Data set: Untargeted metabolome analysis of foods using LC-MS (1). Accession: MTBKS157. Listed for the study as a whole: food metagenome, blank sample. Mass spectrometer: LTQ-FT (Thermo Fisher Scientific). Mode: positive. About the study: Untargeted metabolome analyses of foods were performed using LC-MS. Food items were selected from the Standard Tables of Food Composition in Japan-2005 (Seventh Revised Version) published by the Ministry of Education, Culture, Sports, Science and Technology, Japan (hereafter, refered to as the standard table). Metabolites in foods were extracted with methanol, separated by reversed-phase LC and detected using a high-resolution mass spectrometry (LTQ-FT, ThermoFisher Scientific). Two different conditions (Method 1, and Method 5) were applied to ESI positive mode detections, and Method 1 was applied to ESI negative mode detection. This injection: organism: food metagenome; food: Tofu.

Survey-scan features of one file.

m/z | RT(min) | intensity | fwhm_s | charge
690.582 | 65.92 | 2.5e4 | 18 | -
519.742 | 65.95 | 2.6e4 | 24 | -
541.209 | 65.99 | 3.0e4 | 16 | 1
957.513 | 66.02 | 6.4e4 | 16 | 1
927.502 | 66.02 | 4.2e4 | 18 | 1
955.496 | 66.02 | 3.3e4 | 42 | 1
1013.482 | 66.19 | 7.6e4 | 19 | 1
1029.532 | 66.19 | 5.0e4 | 15 | 1
811.451 | 66.19 | 3.6e4 | 15 | 1
795.455 | 66.23 | 1.1e5 | 18 | 1
853.461 | 66.23 | 7.4e4 | 15 | 1
1101.553 | 66.23 | 4.2e4 | 96 | 1
1073.557 | 66.93 | 2.2e4 | 20 | 1
1043.545 | 66.97 | 3.7e4 | 18 | 1
658.321 | 67.01 | 5.5e4 | 27 | 2
1015.552 | 67.01 | 2.2e4 | 18 | 1
1046.557 | 67.20 | 2.6e4 | 16 | 1
1029.473 | 67.23 | 4.8e4 | 18 | 1
883.472 | 67.23 | 4.7e4 | 16 | 1
1001.536 | 67.35 | 4.0e4 | 18 | 1
679.327 | 67.38 | 4.7e4 | 15 | 2
899.504 | 67.42 | 6.0e4 | 19 | 1
939.500 | 67.42 | 2.5e4 | 31 | -
504.735 | 67.45 | 2.7e4 | 6 | -
496.749 | 67.49 | 3.4e4 | 20 | 2
500.411 | 67.49 | 2.5e4 | 6 | -
935.503 | 67.52 | 2.7e4 | 36 | -
932.494 | 67.55 | 7.1e4 | 28 | 2
613.828 | 67.55 | 3.9e4 | 8 | -
1127.631 | 67.55 | 3.0e4 | 28 | -
1120.606 | 67.58 | 3.6e4 | 26 | -
1124.107 | 67.58 | 3.2e4 | 28 | -
552.473 | 67.58 | 3.1e4 | 28 | -
508.438 | 67.58 | 2.2e4 | 20 | -
581.386 | 67.61 | 5.8e4 | 24 | 1
749.451 | 67.61 | 4.6e4 | 26 | 1
617.388 | 67.61 | 4.1e4 | 24 | 1
1041.570 | 67.61 | 3.1e4 | 22 | -
930.544 | 67.61 | 3.0e4 | 32 | 1
912.506 | 67.61 | 2.2e4 | 18 | -
